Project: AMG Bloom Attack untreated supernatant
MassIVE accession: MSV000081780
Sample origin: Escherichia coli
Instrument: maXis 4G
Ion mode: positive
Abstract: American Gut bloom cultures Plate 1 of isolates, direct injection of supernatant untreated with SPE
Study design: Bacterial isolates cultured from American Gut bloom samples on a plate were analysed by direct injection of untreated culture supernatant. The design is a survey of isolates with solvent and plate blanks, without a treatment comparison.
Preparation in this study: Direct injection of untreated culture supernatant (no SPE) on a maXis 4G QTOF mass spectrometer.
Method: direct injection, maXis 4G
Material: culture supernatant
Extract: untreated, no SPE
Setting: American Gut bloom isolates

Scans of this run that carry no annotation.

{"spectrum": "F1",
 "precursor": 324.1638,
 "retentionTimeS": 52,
 "mz_values": [112.0873, 115.0872, 125.0727, 141.1057, 164.0927, 178.0910, 183.1243, 183.1513, 195.0773, 200.1510, 201.0849, 210.0904, 211.0884, 213.0903, 227.1163, 229.1560, 255.1110, 269.1617, 272.1361, 273.1398, 292.1638, 301.1629],
 "intensity_values": [12, 6, 8, 7, 33, 11, 10, 27, 12, 36, 10, 100, 7, 17, 8, 33, 9, 32, 94, 12, 52, 23]}

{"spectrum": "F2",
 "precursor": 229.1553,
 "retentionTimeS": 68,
 "mz_values": [86.0738, 86.0962, 96.0814, 105.0701, 113.1086, 116.0701, 117.0763, 128.0694, 132.1030, 139.0856, 141.1028, 152.0680, 171.1142, 181.1001, 183.1120, 185.1667, 189.0667, 190.1420, 196.0904, 211.1131, 223.0993, 229.1568],
 "intensity_values": [3, 86, 3, 5, 3, 100, 5, 3, 28, 3, 3, 5, 4, 7, 5, 10, 4, 5, 3, 8, 4, 55]}

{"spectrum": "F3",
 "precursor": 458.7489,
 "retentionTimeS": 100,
 "mz_values": [84.0443, 84.0809, 86.0971, 110.0706, 116.0707, 129.1020, 136.0760, 197.1290, 217.1190, 261.1240, 262.1275, 303.1583, 360.6884, 361.1895, 361.6916],
 "intensity_values": [3, 4, 3, 9, 11, 9, 3, 10, 2, 17, 2, 2, 100, 40, 8]}

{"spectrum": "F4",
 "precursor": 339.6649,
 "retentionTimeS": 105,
 "mz_values": [86.0960, 110.0724, 115.0855, 130.0487, 147.0771, 165.0800, 179.0944, 190.0624, 193.0743, 197.1309, 207.0871, 217.0730, 227.1059, 235.0841, 236.0868, 244.1294, 294.1221, 304.1075, 305.1115, 315.0680, 322.1116, 323.1180],
 "intensity_values": [17, 13, 16, 12, 33, 18, 11, 36, 27, 13, 26, 12, 14, 100, 12, 66, 15, 33, 11, 14, 63, 20]}

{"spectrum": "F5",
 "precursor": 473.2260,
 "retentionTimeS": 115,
 "mz_values": [113.0694, 150.0565, 151.0625, 157.0967, 168.0656, 185.0916, 188.0368, 201.1244, 205.0659, 214.0536, 229.1552, 230.1627, 244.1282, 245.1147, 246.1133, 249.0917, 312.1917, 376.1927, 413.2375],
 "intensity_values": [2, 17, 22, 12, 8, 3, 2, 2, 2, 16, 100, 3, 4, 20, 2, 43, 3, 4, 4]}

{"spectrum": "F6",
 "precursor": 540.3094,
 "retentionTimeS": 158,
 "mz_values": [86.0969, 126.0547, 141.1016, 155.1180, 167.1204, 183.1146, 183.1505, 195.1136, 200.1406, 201.1265, 201.1391, 211.1441, 215.1401, 216.1436, 228.1363, 294.1850, 308.1992, 316.1887, 409.2436, 417.7415, 418.2451, 537.3100],
 "intensity_values": [28, 6, 8, 12, 4, 7, 16, 6, 55, 7, 7, 11, 100, 11, 14, 6, 9, 8, 9, 10, 4, 5]}

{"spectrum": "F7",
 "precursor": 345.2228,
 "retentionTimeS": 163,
 "mz_values": [83.0599, 86.0953, 110.0713, 116.0721, 128.1045, 138.0653, 161.1116, 166.0616, 178.1341, 206.1303, 217.1553, 221.1167, 223.1564, 224.1628, 228.1166, 229.1565, 230.1575, 233.1443, 234.1264, 235.1307, 251.1528, 252.1502],
 "intensity_values": [7, 40, 100, 33, 4, 7, 5, 9, 33, 8, 12, 5, 53, 4, 5, 82, 10, 8, 10, 5, 93, 8]}

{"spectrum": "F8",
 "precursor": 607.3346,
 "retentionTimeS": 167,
 "mz_values": [86.0976, 116.0695, 120.0804, 127.0854, 133.0628, 136.0755, 155.0812, 183.1495, 185.1644, 211.1448, 213.0872, 213.1603, 217.1336, 230.1140, 231.1170, 240.1713, 245.1306, 337.2235, 342.2393, 365.2188, 376.2236, 594.3249],
 "intensity_values": [8, 5, 6, 3, 4, 19, 10, 12, 10, 3, 5, 11, 9, 100, 8, 4, 7, 5, 5, 9, 5, 8]}

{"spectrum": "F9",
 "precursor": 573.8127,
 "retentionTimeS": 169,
 "mz_values": [86.0967, 116.0708, 118.0873, 120.0795, 139.1225, 171.1489, 172.1542, 195.1151, 199.1111, 199.1443, 215.1397, 229.1534, 230.1152, 247.1419, 344.1806, 425.2139, 426.2201, 426.7228, 474.7448, 475.2466, 475.7469, 476.2458],
 "intensity_values": [4, 5, 3, 7, 4, 19, 3, 7, 4, 10, 8, 6, 9, 3, 6, 4, 5, 4, 100, 58, 13, 3]}

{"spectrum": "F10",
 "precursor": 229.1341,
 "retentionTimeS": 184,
 "mz_values": [86.0903, 97.9905, 108.0431, 109.0447, 124.0824, 132.9982, 140.0573, 148.0765, 149.0780, 154.0443, 154.1053, 156.0959, 158.1250, 173.0671, 181.0932, 182.0914, 184.1119, 190.9567, 195.1394, 202.1275, 211.1286, 229.1358],
 "intensity_values": [7, 7, 59, 5, 9, 7, 10, 100, 10, 8, 6, 7, 7, 8, 12, 7, 9, 4, 11, 5, 6, 68]}

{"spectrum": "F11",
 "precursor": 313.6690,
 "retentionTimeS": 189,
 "mz_values": [86.0949, 98.0957, 102.9755, 105.0321, 116.0732, 125.1036, 133.0417, 149.0492, 178.0635, 181.1062, 188.0645, 193.1255, 205.0712, 206.0585, 231.1028, 269.0341, 273.0435, 273.1342, 274.1422, 276.1154, 301.1301, 306.1848],
 "intensity_values": [34, 9, 9, 10, 37, 11, 10, 10, 100, 11, 11, 10, 11, 38, 12, 10, 12, 36, 16, 12, 26, 10]}

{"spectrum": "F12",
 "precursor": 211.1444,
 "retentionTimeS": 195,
 "mz_values": [74.9315, 82.0254, 86.0968, 98.0613, 131.0328, 132.0320, 134.8856, 135.0923, 154.0787, 165.1257, 166.1291, 168.0681, 170.0375, 183.1496, 184.1222, 184.1543, 187.9842, 193.0763, 193.0983, 211.1478],
 "intensity_values": [8, 6, 6, 7, 7, 6, 6, 4, 6, 8, 5, 9, 9, 5, 5, 7, 5, 5, 10, 100]}

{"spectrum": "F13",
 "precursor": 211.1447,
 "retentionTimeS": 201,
 "mz_values": [84.9600, 86.0949, 87.0440, 94.0638, 114.0906, 117.0677, 123.1217, 125.9945, 126.0445, 136.0004, 138.1242, 149.0117, 169.0140, 169.0825, 173.0280, 185.0265, 191.0440, 193.0720, 207.0459, 211.1420],
 "intensity_values": [3, 17, 6, 5, 6, 7, 9, 7, 7, 6, 6, 6, 7, 8, 8, 8, 9, 7, 6, 100]}

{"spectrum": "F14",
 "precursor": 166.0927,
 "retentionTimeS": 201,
 "mz_values": [84.0401, 84.9599, 102.9727, 107.0478, 107.0662, 120.0789, 123.0892, 124.0852, 125.0917, 125.9892, 149.0721, 155.0536, 162.0066],
 "intensity_values": [11, 40, 12, 20, 11, 100, 11, 26, 9, 10, 24, 16, 11]}

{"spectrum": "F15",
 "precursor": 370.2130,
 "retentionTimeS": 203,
 "mz_values": [105.0294, 178.0642, 179.0619, 179.0844, 183.1426, 189.0470, 206.0560, 207.0637, 211.1381, 217.0769, 229.1545, 230.1596, 242.1393, 252.1508, 253.9113, 269.1835, 273.0830, 273.1361, 274.1093, 274.1401, 301.1336, 302.1339],
 "intensity_values": [9, 39, 8, 10, 12, 7, 35, 12, 7, 7, 69, 12, 7, 9, 7, 10, 12, 100, 7, 17, 79, 12]}

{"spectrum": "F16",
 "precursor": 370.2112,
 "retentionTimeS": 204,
 "mz_values": [86.0946, 132.1098, 160.0517, 178.0616, 179.0649, 183.1490, 188.0430, 206.0525, 210.9336, 212.0638, 229.1576, 258.9699, 264.1466, 273.1037, 273.1334, 274.1439, 288.9884, 301.1285, 323.1366, 327.0142, 338.0101, 343.9295],
 "intensity_values": [47, 11, 25, 84, 15, 30, 17, 25, 11, 15, 100, 15, 13, 17, 78, 26, 13, 100, 13, 13, 17, 11]}

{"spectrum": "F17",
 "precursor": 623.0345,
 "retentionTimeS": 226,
 "mz_values": [212.9170, 243.9402, 245.9378, 246.9207, 247.9323, 269.9352, 274.9324, 285.9531, 287.9465, 289.9463, 290.9309, 331.9532, 351.9619, 393.9698, 413.9761, 415.9784, 455.9848, 475.9970, 477.9908, 540.0064, 558.0198, 623.0337],
 "intensity_values": [14, 28, 69, 35, 35, 16, 21, 19, 22, 21, 19, 30, 15, 21, 28, 18, 28, 25, 24, 43, 21, 100]}

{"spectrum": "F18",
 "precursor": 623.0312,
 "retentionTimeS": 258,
 "mz_values": [182.9684, 243.9398, 244.9241, 245.9384, 246.9218, 247.9342, 267.9424, 269.9357, 287.9474, 290.9295, 311.9539, 331.9521, 351.9588, 393.9710, 413.9789, 415.9758, 455.9862, 475.9940, 477.9871, 540.0063, 558.0150, 623.0319],
 "intensity_values": [17, 31, 25, 48, 43, 31, 20, 20, 22, 18, 26, 35, 19, 37, 33, 27, 27, 41, 37, 95, 34, 100]}

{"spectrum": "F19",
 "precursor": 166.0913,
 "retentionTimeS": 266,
 "mz_values": [84.9601, 95.0519, 95.0692, 100.9701, 102.9709, 105.0384, 106.9959, 120.0812, 124.0880, 125.0690, 125.0882, 125.9849, 142.0211, 143.9917, 148.0893, 149.0773, 152.9973, 154.0480, 155.0325, 162.0062],
 "intensity_values": [45, 14, 8, 12, 11, 16, 6, 100, 74, 12, 16, 11, 13, 16, 38, 7, 11, 20, 13, 32]}

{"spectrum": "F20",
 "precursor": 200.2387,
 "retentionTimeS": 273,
 "mz_values": [85.1071, 99.0618, 135.9496, 142.1138, 142.9677, 148.9564, 158.0674, 173.0926, 176.0640, 177.9886, 182.9373, 184.1346, 190.9768, 200.2392],
 "intensity_values": [13, 11, 12, 6, 5, 7, 10, 13, 11, 13, 11, 9, 9, 100]}

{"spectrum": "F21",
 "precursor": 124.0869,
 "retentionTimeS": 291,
 "mz_values": [84.9568, 124.0874],
 "intensity_values": [4, 100]}

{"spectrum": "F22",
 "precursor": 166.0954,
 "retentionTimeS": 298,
 "mz_values": [83.0582, 84.9605, 120.0817, 124.0821, 125.0680, 125.9866, 127.0742, 136.9884, 162.0137, 166.0972],
 "intensity_values": [8, 28, 100, 26, 7, 6, 7, 7, 7, 83]}

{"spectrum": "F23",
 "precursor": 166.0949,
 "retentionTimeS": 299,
 "mz_values": [84.9593, 102.9751, 103.0531, 107.0477, 117.1174, 120.0793, 120.9830, 124.0874, 125.9848, 144.0088, 150.0678, 162.0100, 166.0973],
 "intensity_values": [50, 8, 11, 7, 7, 36, 6, 79, 16, 9, 5, 8, 100]}

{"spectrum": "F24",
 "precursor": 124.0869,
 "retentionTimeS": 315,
 "mz_values": [83.0585, 124.0867],
 "intensity_values": [4, 100]}

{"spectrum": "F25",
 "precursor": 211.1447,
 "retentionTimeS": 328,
 "mz_values": [82.0612, 86.0985, 90.9777, 125.0689, 127.0757, 154.0722, 175.1009, 178.1101, 183.1530, 185.1653, 190.0021, 194.0929, 194.1280, 211.1467],
 "intensity_values": [7, 32, 7, 8, 7, 5, 9, 7, 5, 6, 7, 8, 14, 100]}

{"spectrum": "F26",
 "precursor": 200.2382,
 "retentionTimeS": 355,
 "mz_values": [82.9436, 85.1011, 86.0965, 128.9499, 143.9953, 159.9676, 171.0581, 172.1153, 177.9835, 200.2395],
 "intensity_values": [11, 9, 8, 11, 9, 8, 10, 9, 9, 100]}

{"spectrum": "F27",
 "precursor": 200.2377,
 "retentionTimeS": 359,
 "mz_values": [80.9486, 82.9457, 85.0972, 99.0566, 143.9760, 155.9740, 164.9341, 181.0976, 194.0996, 200.2358],
 "intensity_values": [12, 4, 9, 11, 5, 11, 11, 5, 9, 100]}

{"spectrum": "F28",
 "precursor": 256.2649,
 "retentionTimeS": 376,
 "mz_values": [80.9457, 86.0948, 102.0880, 107.0863, 109.1034, 111.1175, 159.0851, 165.0937, 197.0872, 198.1032, 214.9793, 218.9589, 254.2359, 256.2667],
 "intensity_values": [10, 4, 8, 4, 5, 6, 7, 5, 11, 6, 6, 5, 5, 100]}

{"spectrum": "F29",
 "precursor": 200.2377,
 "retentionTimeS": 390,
 "mz_values": [80.9486, 115.9804, 152.0339, 153.9637, 156.0114, 158.9626, 163.0935, 200.2396],
 "intensity_values": [9, 7, 5, 7, 10, 10, 6, 100]}

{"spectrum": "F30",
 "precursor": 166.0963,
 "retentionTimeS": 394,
 "mz_values": [84.0389, 107.0576, 120.0824, 121.0850, 122.0876, 123.0605, 124.0871, 125.0710, 125.0892, 139.0944, 143.9999, 148.0851, 149.0605, 166.0964],
 "intensity_values": [9, 9, 46, 5, 7, 5, 70, 25, 13, 8, 8, 16, 6, 100]}

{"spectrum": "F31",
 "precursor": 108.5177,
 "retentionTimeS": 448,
 "mz_values": [87.0053, 98.5115],
 "intensity_values": [36, 100]}

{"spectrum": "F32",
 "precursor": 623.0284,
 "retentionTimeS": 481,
 "mz_values": [212.9163, 225.9337, 227.9268, 245.9390, 246.9279, 247.9343, 254.9277, 267.9403, 269.9354, 285.9552, 287.9506, 289.9430, 290.9294, 309.9491, 331.9557, 393.9724, 455.9935, 475.9936, 477.9915, 540.0094, 558.0092, 623.0309],
 "intensity_values": [36, 25, 33, 96, 26, 26, 20, 22, 25, 27, 35, 44, 20, 20, 33, 33, 34, 43, 25, 65, 21, 100]}

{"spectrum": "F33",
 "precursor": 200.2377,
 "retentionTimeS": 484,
 "mz_values": [80.9356, 82.9434, 98.0597, 123.0434, 125.0917, 126.0928, 133.0728, 135.0686, 159.0786, 161.1043, 162.0896, 177.9636, 182.1191, 190.0959, 198.0982, 200.2407],
 "intensity_values": [6, 5, 7, 7, 7, 7, 8, 6, 12, 7, 11, 7, 8, 4, 6, 100]}

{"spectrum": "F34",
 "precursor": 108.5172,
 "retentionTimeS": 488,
 "mz_values": [87.0047, 88.0042],
 "intensity_values": [100, 90]}

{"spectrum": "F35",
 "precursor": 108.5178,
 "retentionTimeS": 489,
 "mz_values": [88.0019, 96.0109],
 "intensity_values": [100, 38]}

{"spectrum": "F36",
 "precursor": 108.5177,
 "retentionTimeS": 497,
 "mz_values": [88.0071, 108.5187],
 "intensity_values": [100, 91]}

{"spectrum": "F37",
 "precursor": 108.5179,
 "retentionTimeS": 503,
 "mz_values": [83.0613],
 "intensity_values": [100]}

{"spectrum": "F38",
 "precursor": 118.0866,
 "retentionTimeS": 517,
 "mz_values": [100.0386, 118.0871],
 "intensity_values": [11, 100]}

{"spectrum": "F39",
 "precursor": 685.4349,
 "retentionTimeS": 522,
 "mz_values": [86.0945, 204.9245, 226.8884, 230.1104, 302.8050, 307.1064, 328.0828, 356.2032, 365.1152, 384.1431, 399.1044, 400.7288, 400.8194, 401.1219, 411.8437, 505.6673, 605.8021, 665.5533, 667.4309, 675.9888, 683.4420, 685.4391],
 "intensity_values": [3, 3, 3, 5, 5, 3, 5, 3, 3, 4, 3, 3, 3, 3, 3, 4, 4, 3, 3, 3, 3, 100]}

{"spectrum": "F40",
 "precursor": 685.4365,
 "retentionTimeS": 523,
 "mz_values": [144.9286, 184.8932, 184.9845, 190.9080, 203.0496, 216.0803, 242.8438, 266.1040, 302.2096, 306.8165, 348.8596, 373.1255, 382.7631, 386.0621, 413.1096, 439.1426, 456.7109, 570.2219, 664.4457, 665.4612, 681.8170, 685.4373],
 "intensity_values": [3, 3, 3, 3, 4, 2, 2, 3, 2, 2, 2, 2, 3, 2, 2, 2, 3, 3, 3, 3, 3, 100]}

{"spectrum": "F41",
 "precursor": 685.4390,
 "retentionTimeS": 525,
 "mz_values": [171.0118, 184.9609, 190.8541, 193.0676, 206.1318, 208.9163, 215.1476, 216.9195, 236.0320, 243.1270, 249.8690, 251.0474, 320.9722, 344.0264, 360.7705, 371.7874, 384.8704, 399.2372, 420.8123, 633.0831, 665.4612, 685.4374],
 "intensity_values": [3, 6, 4, 4, 3, 5, 6, 3, 5, 4, 3, 3, 3, 4, 5, 3, 4, 4, 5, 3, 5, 100]}

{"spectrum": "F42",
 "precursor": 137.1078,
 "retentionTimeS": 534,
 "mz_values": [79.0536, 80.9499, 121.0757, 121.0862, 122.0863, 124.1054, 137.1095],
 "intensity_values": [11, 25, 20, 20, 16, 9, 100]}

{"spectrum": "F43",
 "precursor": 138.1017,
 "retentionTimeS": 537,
 "mz_values": [80.9472, 82.0524, 109.0766, 118.0629, 121.0716, 123.0648, 134.9808, 138.1031],
 "intensity_values": [40, 13, 8, 18, 11, 14, 11, 100]}

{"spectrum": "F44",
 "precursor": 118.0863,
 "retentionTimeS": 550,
 "mz_values": [116.9609, 118.0845],
 "intensity_values": [13, 100]}

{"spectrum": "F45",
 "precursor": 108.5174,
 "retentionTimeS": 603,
 "mz_values": [86.0047, 87.0039, 96.0075, 98.0113, 99.9445, 105.0124],
 "intensity_values": [13, 63, 100, 42, 10, 15]}

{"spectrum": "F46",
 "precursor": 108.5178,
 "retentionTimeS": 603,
 "mz_values": [78.0004, 85.0062, 86.0064, 86.9841, 87.0041, 88.0063, 89.0061, 90.9482, 95.0102, 95.8965, 96.0101, 97.0100, 97.9488, 98.0133, 99.0144, 100.0165, 100.0304, 105.0141, 106.0142, 106.0341],
 "intensity_values": [15, 4, 7, 5, 100, 3, 5, 4, 11, 3, 99, 25, 3, 32, 6, 3, 3, 14, 12, 3]}

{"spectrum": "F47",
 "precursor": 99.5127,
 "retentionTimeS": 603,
 "mz_values": [74.9371, 87.0041, 88.0054, 88.0208, 89.0016, 89.9549, 90.9493, 91.9337, 96.0097, 97.0095, 97.0728, 98.0066],
 "intensity_values": [4, 48, 58, 15, 13, 5, 12, 3, 43, 100, 4, 17]}

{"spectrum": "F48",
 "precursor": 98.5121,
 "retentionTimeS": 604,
 "mz_values": [77.9998, 78.9976, 84.0014, 87.0044, 88.0051, 89.0023, 89.9506, 90.8597, 90.9462, 95.0113, 96.0091, 97.0111],
 "intensity_values": [4, 5, 3, 100, 5, 3, 4, 2, 8, 8, 87, 32]}

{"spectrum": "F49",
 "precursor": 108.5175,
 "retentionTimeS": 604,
 "mz_values": [77.9996, 86.0060, 87.0040, 88.9523, 95.0109, 96.0088, 97.0260, 98.0119, 99.0134, 99.9469, 105.0143],
 "intensity_values": [4, 12, 100, 4, 5, 84, 2, 3, 6, 6, 12]}

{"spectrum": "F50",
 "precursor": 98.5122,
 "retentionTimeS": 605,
 "mz_values": [77.9999, 87.0039, 95.0113, 96.0096, 97.0083],
 "intensity_values": [5, 88, 3, 100, 8]}

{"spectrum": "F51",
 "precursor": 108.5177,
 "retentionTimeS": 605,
 "mz_values": [77.9985, 86.0070, 87.0041, 95.0115, 96.0087, 99.9488, 105.0155],
 "intensity_values": [6, 11, 100, 7, 74, 3, 8]}

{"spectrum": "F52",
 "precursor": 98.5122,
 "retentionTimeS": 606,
 "mz_values": [77.9984, 86.0056, 87.0043, 88.0048, 90.9466, 96.0095, 97.0092],
 "intensity_values": [6, 4, 100, 3, 7, 87, 5]}

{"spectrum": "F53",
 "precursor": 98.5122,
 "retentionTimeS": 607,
 "mz_values": [77.9997, 86.0057, 87.0041, 88.0061, 90.9485, 95.0115, 96.0097, 97.0092],
 "intensity_values": [6, 3, 96, 3, 5, 4, 100, 8]}

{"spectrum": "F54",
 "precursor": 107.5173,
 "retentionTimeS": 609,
 "mz_values": [79.0152, 81.9370, 85.0072, 86.0075, 87.0016, 88.9291, 88.9542, 95.0117, 96.0070, 97.0063, 97.9483, 99.9464, 104.0169, 106.0170],
 "intensity_values": [9, 8, 10, 100, 8, 8, 12, 41, 29, 9, 5, 6, 10, 10]}

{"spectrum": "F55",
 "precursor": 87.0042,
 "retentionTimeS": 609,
 "mz_values": [80.0132, 87.0042],
 "intensity_values": [20, 100]}

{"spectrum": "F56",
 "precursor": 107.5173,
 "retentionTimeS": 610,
 "mz_values": [77.9991, 86.0068, 87.0034, 88.9316, 93.0209, 95.0109, 96.0090, 97.0104, 97.0278, 104.0170],
 "intensity_values": [21, 82, 33, 32, 39, 100, 25, 10, 12, 12]}

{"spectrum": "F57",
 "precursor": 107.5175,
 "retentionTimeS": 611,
 "mz_values": [79.0578, 84.0119, 84.9596, 86.0061, 86.0886, 87.0021, 88.9180, 88.9301, 93.0212, 95.0113, 96.0113, 97.0276, 98.0173, 99.0148, 104.0182, 104.0384, 105.8523],
 "intensity_values": [7, 8, 5, 100, 8, 7, 5, 8, 62, 77, 32, 19, 5, 8, 16, 6, 4]}

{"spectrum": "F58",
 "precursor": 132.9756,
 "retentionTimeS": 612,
 "mz_values": [84.9605, 86.0968, 90.9485, 91.9646, 96.9899, 97.0360, 98.0147, 100.0126, 107.0185, 108.9081, 109.0306, 110.0089, 110.9123, 113.9409, 113.9643, 114.9650, 115.9331, 115.9591, 117.9581, 125.9604, 126.9227, 127.0091],
 "intensity_values": [6, 100, 30, 5, 9, 7, 14, 6, 12, 8, 7, 10, 7, 5, 52, 9, 5, 11, 6, 12, 5, 8]}

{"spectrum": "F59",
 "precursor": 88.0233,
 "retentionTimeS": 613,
 "mz_values": [77.9989, 85.9819, 86.0080, 86.0299],
 "intensity_values": [60, 11, 100, 9]}

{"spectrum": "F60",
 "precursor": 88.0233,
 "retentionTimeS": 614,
 "mz_values": [77.9990, 81.9368, 86.0072, 86.0659],
 "intensity_values": [67, 19, 100, 32]}

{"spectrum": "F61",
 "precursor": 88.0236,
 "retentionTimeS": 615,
 "mz_values": [77.0037, 86.0081],
 "intensity_values": [37, 100]}

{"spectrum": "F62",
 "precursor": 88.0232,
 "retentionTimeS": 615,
 "mz_values": [77.9833, 86.0095],
 "intensity_values": [31, 100]}

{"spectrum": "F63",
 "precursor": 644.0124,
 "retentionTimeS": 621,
 "mz_values": [119.0314, 183.0235, 218.9079, 241.9124, 246.9004, 251.2058, 304.8193, 329.8322, 331.7618, 365.2735, 395.3028, 417.0304, 485.3526, 486.8368, 498.9274, 501.0171, 502.9254, 506.7025, 520.3265, 526.0667, 621.8973, 644.0121],
 "intensity_values": [8, 6, 8, 7, 7, 8, 11, 7, 7, 9, 9, 6, 7, 9, 7, 7, 10, 8, 7, 8, 8, 100]}
